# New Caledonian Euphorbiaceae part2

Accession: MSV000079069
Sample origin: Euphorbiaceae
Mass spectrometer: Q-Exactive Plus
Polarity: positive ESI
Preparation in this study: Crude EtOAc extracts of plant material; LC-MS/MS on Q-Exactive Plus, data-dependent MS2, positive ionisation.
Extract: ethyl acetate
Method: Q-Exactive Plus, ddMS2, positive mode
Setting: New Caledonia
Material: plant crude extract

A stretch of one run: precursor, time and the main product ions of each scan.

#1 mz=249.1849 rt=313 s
Ion m/z	Abundance
69.0705	12
71.0861	100
81.0341	16
81.0704	16
83.0861	11
91.0547	12
93.0704	17
95.0860	13
99.0808	52
107.0858	15
119.0858	14
133.1012	18
135.0806	19
137.0961	17
147.1170	12
151.1117	54
167.1067	30
249.1849	46

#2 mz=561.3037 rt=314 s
Ion m/z	Abundance
65.8935	1
65.8975	1
111.0058	2
125.0961	1
163.0730	1
193.0835	8
207.0993	15
281.1000	2
295.1146	3
377.1932	25
378.1951	3
391.2092	12
392.2125	2
395.2022	1
465.2068	2
479.2269	2
517.2789	1
561.3035	100

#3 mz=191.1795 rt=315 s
Ion m/z	Abundance
57.0706	6
64.0930	6
67.0549	4
69.0705	23
79.0548	4
81.0704	9
83.0860	15
93.0703	15
95.0859	53
97.1016	7
107.0858	32
109.1015	54
121.1014	53
123.1171	6
135.1169	84
136.1203	5
149.1325	45
191.1794	100

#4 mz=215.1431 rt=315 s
Ion m/z	Abundance
81.0704	20
93.0703	16
95.0859	22
105.0702	26
107.0859	15
119.0857	24
131.0856	36
145.1012	40
155.0854	20
159.0805	16
159.1168	31
169.1012	29
173.0962	16
173.1325	20
182.1091	15
187.1481	43
197.1325	42
215.1430	100

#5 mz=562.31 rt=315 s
Ion m/z	Abundance
63.9188	14
81.0704	1
111.0055	4
193.0835	15
194.0868	3
207.0990	28
208.1034	5
281.0992	3
295.1134	6
377.1932	44
378.1965	18
391.2093	17
392.2137	7
465.2108	5
466.2123	1
479.2244	3
480.2272	1
562.3068	100

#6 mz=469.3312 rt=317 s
Ion m/z	Abundance
95.0860	100
107.0859	68
109.1014	74
119.0855	88
121.1014	60
133.1011	82
135.1171	71
145.1010	51
147.1168	50
159.1168	70
161.1324	81
173.1329	58
175.1479	53
187.1483	95
189.1634	68
203.1427	53
205.1592	48
451.3199	64

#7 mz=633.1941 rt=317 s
Ion m/z	Abundance
64.6494	2
64.6530	1
463.0992	11
464.1042	1
633.1938	100

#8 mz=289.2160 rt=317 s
Ion m/z	Abundance
81.0704	61
93.0703	47
95.0859	74
105.0702	36
107.0858	100
109.1014	62
119.0857	55
121.1014	65
123.1170	29
133.1012	40
135.1169	27
147.1168	51
161.1324	37
163.1482	30
173.1324	28
187.1483	26
203.1794	27
229.1949	57

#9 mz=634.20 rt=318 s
Ion m/z	Abundance
463.1002	22
464.1036	8
465.1098	1
634.1978	100

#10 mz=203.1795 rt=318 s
Ion m/z	Abundance
67.0549	9
69.0704	9
81.0704	35
84.9602	10
93.0703	24
95.0859	68
105.0702	22
107.0859	51
109.1015	42
119.0858	21
121.1014	38
123.1171	8
133.1013	33
135.1169	10
147.1169	60
161.1327	15
175.1482	9
203.1795	100

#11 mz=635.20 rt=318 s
Ion m/z	Abundance
65.8899	1
399.2889	1
463.0996	8
464.1034	18
465.1053	6
503.1124	1
599.4305	3
635.2002	100

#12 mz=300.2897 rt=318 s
Ion m/z	Abundance
57.0706	15
58.0659	35
69.0706	1
71.0862	11
85.1018	7
95.0860	2
104.0710	61
270.1252	1
282.2799	2
300.2898	100

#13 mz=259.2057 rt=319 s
Ion m/z	Abundance
95.0861	16
105.0704	29
117.0702	42
119.0859	33
129.0697	16
131.0857	36
133.1014	52
143.0856	23
145.1013	44
147.1169	25
157.1014	20
159.1169	100
171.1171	35
173.1326	65
185.1328	44
199.1484	26
241.1957	22
259.2059	45

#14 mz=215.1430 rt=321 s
Ion m/z	Abundance
81.0704	9
105.0701	20
107.0858	10
119.0857	11
131.0855	20
145.0647	68
145.1011	27
155.0855	25
159.0804	34
159.1167	25
161.1324	9
169.1010	17
173.0960	18
182.1089	15
187.1119	10
187.1479	28
197.1323	34
215.1429	100

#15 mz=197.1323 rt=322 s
Ion m/z	Abundance
55.0548	2
67.0545	1
105.0702	4
119.0857	1
129.0697	1
141.0699	4
143.0851	2
154.0771	2
155.0853	42
156.0929	6
157.1002	2
167.0851	4
168.0932	7
169.1010	40
170.1042	3
182.1089	32
183.1123	3
197.1323	100

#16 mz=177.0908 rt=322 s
Ion m/z	Abundance
55.0549	4
79.0547	3
91.0546	46
93.0702	3
105.0701	50
106.0732	3
107.0857	4
116.0621	3
121.0649	3
121.1011	4
129.0698	5
131.0855	100
132.0882	6
133.1011	29
135.0441	22
149.0958	7
159.0803	17
177.0908	26

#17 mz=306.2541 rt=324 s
Ion m/z	Abundance
55.0187	3
60.0564	100
69.0706	45
72.0564	5
79.0550	2
81.0705	66
82.0740	2
83.0861	3
91.0547	3
93.0704	40
95.0861	17
111.0808	15
137.1327	6
170.1290	56
171.1321	3
196.1814	5
306.2541	19

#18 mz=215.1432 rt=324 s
Ion m/z	Abundance
105.0704	17
107.0861	9
119.0859	12
131.0858	21
145.0651	64
145.1015	28
155.0857	26
159.0808	29
159.1170	25
161.1333	9
169.1014	15
173.0965	20
173.1329	9
182.1093	14
187.1122	9
187.1485	27
197.1328	32
215.1435	100

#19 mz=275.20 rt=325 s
Ion m/z	Abundance
55.0550	21
67.0549	26
69.0705	20
79.0548	19
81.0705	42
91.0548	52
93.0704	27
95.0860	32
105.0703	80
107.0860	29
119.0859	70
131.0857	22
133.1014	100
145.1013	33
147.1170	85
159.1169	30
161.1327	22
275.2008	98

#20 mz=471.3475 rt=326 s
Ion m/z	Abundance
81.0705	13
95.0861	18
107.0860	14
109.1018	15
119.0859	13
121.1018	14
133.1014	11
135.1173	16
147.1172	10
153.1280	13
163.1484	24
187.1482	12
191.1437	11
205.1592	19
209.1538	10
223.1695	10
251.1644	100
252.1685	11

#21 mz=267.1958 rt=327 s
Ion m/z	Abundance
55.0550	15
67.0549	23
69.0706	74
79.0548	26
81.0705	21
91.0547	38
93.0703	20
95.0860	13
105.0703	20
107.0860	14
109.1016	11
119.0858	73
121.1015	17
133.1013	100
137.0964	10
147.1170	38
161.1323	12
203.1796	52

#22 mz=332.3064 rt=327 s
Ion m/z	Abundance
60.0563	100
65.0248	3
69.0705	31
72.0563	9
81.0704	52
95.0860	12
137.1327	4
196.1808	22
332.3058	9

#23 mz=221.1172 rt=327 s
Ion m/z	Abundance
93.0705	3
137.0598	19
148.0520	6
149.0599	3
151.0753	8
161.0597	4
163.0753	17
164.0466	3
165.0546	9
174.0676	13
175.0754	14
177.0912	4
178.0626	9
179.0703	17
188.0833	10
191.1065	4
203.1067	19
221.1172	100

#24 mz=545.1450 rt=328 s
Ion m/z	Abundance
414.0730	10
427.0813	26
428.0875	10
429.1003	25
441.0986	18
444.0842	13
445.0922	32
455.0756	8
456.0844	20
459.1079	100
460.1128	19
470.0998	24
471.1079	41
472.0789	8
487.1031	59
488.1057	11
502.1278	7
545.1467	11

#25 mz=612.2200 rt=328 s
Ion m/z	Abundance
179.0704	35
363.0866	37
381.0974	44
382.1008	16
423.1078	100
424.1108	46
455.1494	21
456.1527	14
459.1050	17
473.1606	45
474.1640	27
477.1187	34
478.1217	16
491.1713	18
515.1705	57
516.1743	37
533.1811	72
534.1846	54

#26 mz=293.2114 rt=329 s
Ion m/z	Abundance
57.0342	29
67.0548	19
79.0549	16
81.0704	42
91.0544	17
93.0702	30
95.0860	31
105.0702	21
107.0859	26
109.1014	16
119.0856	24
121.1014	22
131.0855	17
133.1012	21
135.1171	15
145.1012	19
219.1742	100
275.2000	15

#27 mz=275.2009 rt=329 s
Ion m/z	Abundance
55.0549	17
67.0548	25
69.0705	25
81.0704	36
91.0546	48
93.0703	32
95.0860	30
105.0702	89
107.0858	29
119.0856	75
131.0854	25
133.1012	100
145.1012	25
147.1169	72
159.1166	28
161.1323	18
219.1738	27
275.2004	76

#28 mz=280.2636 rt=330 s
Ion m/z	Abundance
55.0550	28
57.0706	20
67.0549	64
69.0705	45
71.0861	15
81.0704	100
83.0861	42
93.0703	21
95.0860	94
97.1016	29
107.0859	19
109.1015	56
119.0858	16
121.1015	19
123.1171	25
133.1013	18
245.2263	17
263.2368	14

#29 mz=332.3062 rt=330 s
Ion m/z	Abundance
60.0563	100
69.0705	30
72.0562	9
74.0606	8
75.0640	2
81.0704	54
95.0860	13
137.1326	5
194.1655	2
196.1808	24
332.3053	9

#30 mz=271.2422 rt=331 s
Ion m/z	Abundance
81.0704	44
95.0859	51
105.0702	28
107.0859	28
109.1015	40
119.0858	32
121.1013	34
123.1169	26
133.1011	28
147.1169	29
159.1169	29
161.1324	28
173.1324	25
175.1481	25
187.1481	30
201.1640	29
215.1793	39
271.2419	100
